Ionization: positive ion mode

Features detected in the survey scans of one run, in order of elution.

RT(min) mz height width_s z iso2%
15.03 550.525 6.4e1 11 - -
15.03 608.607 4.9e1 6 - -
15.03 569.580 2.2e1 11 - -
15.03 702.670 2.1e1 4 - -
15.04 538.522 6.9e1 6 - -
15.04 494.475 5.8e1 3 - -
15.04 492.451 4.3e1 13 - -
15.04 639.110 3.7e1 4 1 -
15.04 607.609 2.9e1 5 - -
15.04 627.163 2.5e1 2 - -
15.04 516.460 2.2e1 4 - -
15.05 987.517 8.7e1 15 - -
15.05 506.470 5.9e1 19 - -
15.05 540.543 5.2e1 21 - -
15.05 271.089 5.1e1 3 - -
15.05 1011.519 4.5e1 10 - -
15.05 616.577 3.8e1 13 - -
15.05 302.981 3.7e1 5 - -
15.05 480.454 3.3e1 3 - -
15.05 614.557 3.1e1 12 - -
15.05 561.532 2.3e1 5 - -
15.05 678.692 2.1e1 4 - -
15.06 141.985 7.6e1 3 - -
15.06 243.887 6.4e1 26 - -
15.06 314.273 4.9e1 5 - -
15.06 509.496 4.1e1 5 - -
15.06 646.630 3.4e1 3 - -
15.06 607.177 2.8e1 6 - -
15.06 586.535 2.8e1 6 - -
15.06 641.127 2.7e1 8 - -
15.07 987.505 8.9e1 8 - -
15.07 552.541 6.6e1 6 - -
15.07 537.188 3.7e1 5 - -
15.07 660.640 3.3e1 11 - -
15.07 117.959 2.4e1 8 - -
15.07 682.640 2.3e1 5 - -
15.08 578.192 6.5e1 26 - -
15.08 570.574 2.7e1 7 - -
15.08 183.966 2.2e1 10 - -
15.09 140.994 9.4e1 19 - -
15.09 520.489 5.9e1 11 - -
15.09 543.195 5.6e1 20 - -
15.09 622.612 5.2e1 4 - -
15.09 574.541 4.6e1 4 - -
15.09 525.523 3.2e1 10 - -
15.09 644.608 3.0e1 4 - -
15.09 661.630 2.1e1 2 - -
15.09 634.621 4.9e1 7 - -
15.09 554.561 4.7e1 13 - -
15.09 602.562 4.2e1 15 - -
15.09 990.539 3.6e1 8 1 -
15.09 413.318 3.1e1 5 - -
15.09 478.440 2.9e1 21 - -
15.09 527.529 2.7e1 7 - -
15.09 579.183 2.2e1 3 - -
15.09 695.135 2.1e1 5 - -
15.09 137.967 2.0e1 14 - -
15.10 560.524 5.3e1 4 - -
15.10 622.625 5.2e1 5 - -
15.10 101.009 3.9e1 13 - -
15.10 270.602 2.6e1 7 - -
15.10 1012.522 2.2e1 3 - -
15.10 582.209 2.2e1 4 - -
15.10 183.961 2.0e1 9 - -
15.11 308.296 9.1e1 5 - -
15.11 576.542 5.8e1 4 - -
15.11 606.588 5.8e1 5 - -
15.11 542.200 4.9e1 9 - -
15.11 1009.501 4.7e1 14 - -
15.11 537.190 4.7e1 9 - -
15.11 433.243 3.8e1 5 - -
15.11 607.582 2.7e1 3 - -
15.11 676.642 2.5e1 5 - -
15.11 483.475 2.4e1 5 - -
15.11 291.274 2.3e1 5 - -
15.11 513.514 2.3e1 4 - -
15.12 536.515 8.6e1 18 - -
15.12 508.480 7.6e1 4 - -
15.12 592.574 7.2e1 10 - -
15.12 562.525 6.9e1 9 - -
15.12 510.503 6.6e1 20 - -
15.12 988.509 4.9e1 12 - -
15.12 990.519 3.8e1 5 - -
15.12 504.451 3.2e1 5 - -
15.12 967.529 3.0e1 3 - -
15.12 559.376 2.9e1 5 - -
15.12 583.599 2.6e1 10 - -
15.12 290.610 2.5e1 3 - -
15.12 682.141 2.5e1 6 - -
15.12 521.226 2.5e1 4 - -
15.12 735.479 2.4e1 4 - -
15.12 589.551 2.4e1 5 - -
15.13 186.983 7.0e1 13 - -
15.13 636.630 5.3e1 8 - -
15.13 630.601 3.3e1 7 - -
15.13 545.212 2.2e1 6 - -
15.14 448.258 8.1e1 6 - -
15.14 1011.503 4.9e1 9 - -
15.14 186.980 6.5e1 11 - -
15.14 494.468 5.8e1 18 - -
15.14 482.469 5.0e1 4 - -
15.14 433.237 3.1e1 4 - -
15.14 1010.502 2.5e1 8 - -
15.14 290.605 2.4e1 3 - -
15.14 645.624 2.1e1 8 - -
15.15 576.548 5.7e1 4 - -
15.15 142.990 4.3e1 13 - -
15.15 662.654 4.2e1 14 - -
15.15 485.286 4.0e1 7 - -
15.15 600.173 3.3e1 8 - -
15.15 678.670 3.0e1 5 - -
15.16 511.499 4.0e1 23 - -
15.16 537.519 3.9e1 13 - -
15.16 558.496 3.4e1 9 - -
15.16 593.574 3.3e1 5 - -
15.16 117.960 2.7e1 4 - -
15.16 541.558 2.6e1 5 - -
15.16 967.544 2.5e1 10 - -
15.17 594.587 5.9e1 8 - -
15.17 165.990 4.1e1 12 - -
15.17 523.511 3.7e1 5 - -
15.17 638.629 3.6e1 4 - -
15.17 544.487 3.4e1 8 - -
15.17 627.156 3.3e1 4 - -
15.17 110.019 3.2e1 18 - -
15.17 633.603 2.4e1 5 - -
15.18 100.012 6.9e1 36 - -
15.18 520.479 5.0e1 9 - -
15.18 610.615 4.7e1 11 - -
15.18 644.602 3.9e1 5 - -
15.18 561.509 3.3e1 3 - -
15.18 658.620 3.2e1 8 - -
15.18 521.486 2.9e1 4 - -
15.19 538.524 8.3e1 4 - -
15.19 508.486 7.3e1 11 1 -
15.19 568.570 6.6e1 4 - -
15.19 138.979 4.5e1 25 - -
15.19 484.486 4.4e1 14 - -
15.19 1009.483 4.3e1 3 - -
15.19 586.526 4.2e1 7 - -
15.19 312.264 3.0e1 9 - -
15.19 609.179 2.6e1 7 - -
15.19 641.118 2.5e1 7 - -
15.19 454.430 2.1e1 5 - -
15.19 224.992 2.1e1 6 - -
15.20 524.521 7.4e1 3 - -
15.20 548.514 7.0e1 8 - -
15.20 582.589 5.4e1 13 - -
15.20 660.632 4.7e1 4 - -
15.20 515.347 3.6e1 8 - -
15.20 623.627 3.0e1 4 - -
15.20 470.465 2.9e1 10 - -
15.20 637.636 2.8e1 6 - -
15.20 490.432 2.4e1 4 - -
15.20 579.190 2.1e1 8 - -
15.20 608.601 6.9e1 9 - -
15.20 485.293 3.5e1 7 - -
15.20 572.525 3.1e1 4 - -
15.20 536.195 2.3e1 5 - -
15.21 575.547 3.2e1 6 - -
15.21 454.440 2.2e1 6 - -
15.21 313.900 2.1e1 5 - -
15.21 521.241 2.0e1 5 - -
15.22 145.956 6.1e1 19 - -
15.22 115.965 6.1e1 34 - -
15.22 528.243 5.0e1 4 - -
15.22 449.260 4.4e1 4 - -
15.22 635.628 3.9e1 6 - -
15.22 621.600 3.8e1 6 - -
15.22 580.208 3.6e1 8 - -
15.22 480.455 3.4e1 5 - -
15.22 509.280 2.5e1 3 - -
15.22 573.526 2.3e1 4 - -
15.22 695.139 2.1e1 4 - -
15.23 634.627 5.7e1 7 - -
15.23 528.539 2.8e1 7 - -
15.23 629.156 2.3e1 5 - -
15.23 491.235 2.1e1 3 - -
15.24 369.298 5.2e1 8 - -
15.24 593.587 3.3e1 9 - -
15.24 114.015 3.2e1 25 - -
15.24 627.169 2.6e1 6 - -
15.24 1023.453 2.0e1 5 - -
15.25 591.257 8.9e1 5 - -
15.25 576.551 6.7e1 5 - -
15.25 588.550 4.9e1 10 - -
15.25 523.499 4.3e1 3 - -
15.25 1009.498 4.1e1 7 - -
15.25 607.184 3.4e1 12 - -
15.25 513.531 2.7e1 4 - -
15.25 284.913 2.3e1 5 - -
15.25 592.574 6.7e1 4 - -
15.25 540.545 6.4e1 12 1 -
15.25 471.339 5.6e1 7 - -
15.25 989.522 5.4e1 8 - -
15.25 624.638 4.5e1 7 - -
15.25 314.279 3.9e1 4 - -
15.25 302.975 2.9e1 4 - -
15.26 564.545 8.4e1 17 - -
15.26 496.488 7.9e1 8 - -
15.26 529.245 7.9e1 7 - -
15.26 223.988 7.6e1 29 - -
15.26 492.458 3.8e1 4 - -
15.27 590.556 7.9e1 14 - -
15.27 594.596 6.9e1 9 - -
15.27 620.599 6.7e1 5 - -
15.27 506.471 5.6e1 3 - -
15.27 270.098 5.0e1 3 - -
15.27 101.508 4.6e1 33 - -
15.27 646.613 4.5e1 4 - -
15.27 592.268 4.2e1 6 - -
15.27 674.653 3.5e1 5 - -
15.27 590.242 3.0e1 7 - -
15.27 661.639 2.7e1 9 - -
15.27 668.168 2.5e1 3 - -
15.27 629.564 2.2e1 8 - -
15.28 560.515 7.8e1 14 - -
15.28 546.495 6.7e1 24 - -
15.28 568.575 6.1e1 4 - -
15.28 589.248 5.9e1 4 - -
15.28 632.606 5.1e1 19 - -
15.28 165.991 4.4e1 5 - -
15.28 543.206 4.4e1 8 - -
15.28 628.574 4.3e1 5 - -
15.28 563.530 3.8e1 4 - -
15.28 570.591 2.9e1 4 - -
15.29 608.611 6.0e1 8 - -
15.29 609.617 4.5e1 7 - -
15.29 611.616 2.8e1 3 - -
15.30 112.517 8.9e1 45 - -
15.30 508.483 8.0e1 9 - -
15.30 311.259 6.8e1 6 - -
15.30 144.980 6.1e1 5 - -
15.30 544.480 3.7e1 10 - -
15.30 684.642 2.8e1 14 - -
15.30 1012.522 2.3e1 13 - -
15.31 594.585 7.3e1 6 - -
15.31 596.602 6.9e1 13 - -
15.31 666.685 3.6e1 4 - -
15.31 101.009 3.6e1 28 - -
15.31 582.228 3.2e1 8 - -
15.31 688.675 3.1e1 6 - -
15.31 670.627 2.4e1 7 - -
15.31 604.572 6.8e1 9 1 -
15.31 567.563 5.0e1 5 - -
15.31 467.269 4.8e1 8 - -
15.31 427.307 4.8e1 3 - -
15.31 572.518 4.5e1 5 - -
15.31 449.257 3.3e1 5 - -
15.31 537.185 2.5e1 2 - -
15.31 639.124 2.4e1 5 - -
15.32 559.134 6.0e1 4 - -
15.32 676.667 4.0e1 13 - -
15.32 484.491 3.8e1 3 - -
15.32 558.500 3.8e1 10 - -
15.32 547.500 3.5e1 17 - -
15.32 575.529 3.2e1 3 - -
15.32 521.489 3.0e1 8 - -
15.32 245.880 2.8e1 12 - -
15.32 183.969 2.1e1 3 - -
15.33 141.982 9.4e1 24 - -
15.33 140.996 9.1e1 12 - -
15.33 510.502 7.5e1 9 - -
15.33 243.882 4.3e1 5 - -
15.33 607.600 3.9e1 10 - -
15.33 539.545 3.8e1 4 - -
15.33 652.669 3.1e1 8 - -
15.34 548.513 8.8e1 12 - -
15.34 621.608 4.4e1 8 - -
15.34 672.637 3.8e1 3 - -
15.34 497.477 3.2e1 6 - -
15.34 583.595 2.8e1 4 - -
15.34 990.521 2.7e1 3 - -
15.34 709.104 2.5e1 4 - -
15.35 427.298 5.3e1 4 - -
15.35 650.645 5.3e1 8 - -
15.35 1011.507 3.3e1 5 - -
15.35 270.100 3.2e1 4 - -
15.35 597.238 2.3e1 7 - -
15.36 554.557 7.7e1 11 - -
15.36 574.530 6.9e1 21 - -
15.36 568.568 6.4e1 4 - -
15.36 610.621 5.8e1 4 - -
15.36 602.563 5.7e1 5 - -
15.36 551.526 4.6e1 8 - -
15.36 527.534 3.2e1 7 - -
15.36 686.650 3.0e1 5 1 -
15.36 648.640 5.6e1 23 - -
15.36 989.551 3.8e1 5 - -
15.36 614.559 3.5e1 7 - -
15.36 433.232 3.3e1 10 - -
15.36 673.652 2.3e1 6 - -
15.36 698.663 2.2e1 5 - -
15.37 540.541 7.9e1 2 - -
15.37 186.983 6.0e1 7 - -
15.37 634.618 5.8e1 10 - -
15.37 512.510 5.3e1 6 - -
15.37 468.447 3.9e1 10 - -
15.37 589.551 3.5e1 4 - -
15.38 510.501 8.0e1 6 - -
15.38 549.519 4.7e1 12 - -
15.38 617.573 2.7e1 5 - -
15.39 223.988 6.1e1 18 - -
15.39 602.555 6.1e1 4 - -
15.39 542.569 3.5e1 3 - -
15.39 603.571 3.4e1 7 - -
15.39 631.593 2.7e1 5 - -
15.39 114.013 2.4e1 4 - -
15.40 644.606 6.2e1 16 - -
15.40 532.479 5.6e1 12 - -
15.40 498.503 5.0e1 5 - -
15.40 561.522 4.7e1 8 - -
15.40 591.557 4.2e1 6 - -
15.40 448.263 3.8e1 3 - -
15.40 575.533 3.7e1 10 - -
15.40 165.991 3.7e1 14 - -
15.40 656.617 3.5e1 2 - -
15.40 507.473 3.2e1 4 - -
15.40 677.678 2.8e1 8 - -
15.40 684.636 2.5e1 4 - -
15.40 529.549 2.0e1 4 - -
15.41 633.618 3.5e1 3 - -
15.41 583.598 3.4e1 4 - -
15.41 647.616 3.2e1 5 - -
15.41 504.467 2.6e1 5 - -
15.41 456.455 2.4e1 9 - -
15.41 486.496 2.1e1 4 - -
15.41 483.463 2.0e1 4 - -
15.42 596.605 7.9e1 5 - -
15.42 186.978 5.1e1 9 - -
15.42 317.284 2.7e1 4 - -
15.42 483.474 2.2e1 6 - -
15.42 496.488 6.2e1 5 1 -
15.42 624.637 5.8e1 3 - -
15.42 530.470 3.0e1 12 - -
15.42 335.309 3.0e1 4 - -
15.42 730.696 2.1e1 3 - -
15.43 144.983 6.5e1 32 - -
15.43 146.983 3.4e1 7 - -
15.43 704.697 3.0e1 4 - -
15.43 615.560 2.8e1 7 - -
15.43 325.272 2.3e1 5 - -
15.43 689.669 2.2e1 7 - -
15.43 629.173 2.1e1 3 - -
15.44 526.532 7.3e1 23 - -
15.44 565.544 5.5e1 4 - -
15.44 639.655 2.8e1 3 - -
15.44 693.688 2.5e1 4 - -
15.45 512.518 6.5e1 3 - -
15.45 676.665 4.3e1 4 - -
15.45 642.589 3.9e1 8 - -
15.45 142.990 3.8e1 7 - -
15.45 480.446 3.8e1 10 1 -
15.45 989.521 3.4e1 4 - -
15.45 514.525 3.3e1 3 - -
15.45 466.257 3.3e1 6 - -
15.45 530.459 2.8e1 6 - -
15.45 516.442 2.2e1 5 - -
15.46 534.494 7.7e1 4 - -
15.46 650.656 5.7e1 26 1 -
15.46 145.958 5.6e1 9 - -
15.46 535.507 4.8e1 9 - -
15.46 530.262 3.3e1 9 - -
15.46 612.547 3.2e1 6 - -
15.46 700.666 2.7e1 4 - -
15.46 718.699 2.6e1 5 - -
15.47 610.623 6.7e1 5 - -
15.47 383.273 5.1e1 8 - -
15.47 589.556 4.3e1 9 - -
15.47 478.433 2.4e1 10 - -
15.47 705.699 2.0e1 4 - -
15.47 140.994 7.7e1 29 - -
15.47 574.537 6.8e1 5 - -
15.47 632.611 6.7e1 11 - -
15.47 551.539 6.0e1 5 - -
15.47 532.483 5.0e1 9 1 -
15.47 492.454 3.8e1 14 1 -
15.48 592.578 9.0e1 13 - -
15.48 560.523 6.4e1 5 - -
15.48 567.562 4.9e1 9 - -
15.48 369.297 2.4e1 3 - -
15.48 570.485 2.3e1 6 - -
15.49 606.588 9.2e1 5 - -
15.49 553.548 5.8e1 24 - -
15.49 672.639 4.1e1 5 - -
15.49 485.287 3.5e1 11 - -
15.49 530.471 3.2e1 4 - -
15.50 620.617 7.9e1 5 - -
15.50 546.500 7.3e1 10 - -
15.50 539.535 5.4e1 4 - -
15.50 556.572 4.5e1 5 - -
15.50 518.469 4.3e1 20 - -
15.50 523.500 3.6e1 4 - -
15.50 530.252 2.8e1 5 - -
15.50 495.474 2.3e1 12 - -
15.51 604.580 9.3e1 15 - -
15.51 588.549 7.9e1 6 - -
15.51 630.590 5.7e1 19 - -
15.51 549.513 5.7e1 6 - -
15.51 660.638 5.2e1 9 - -
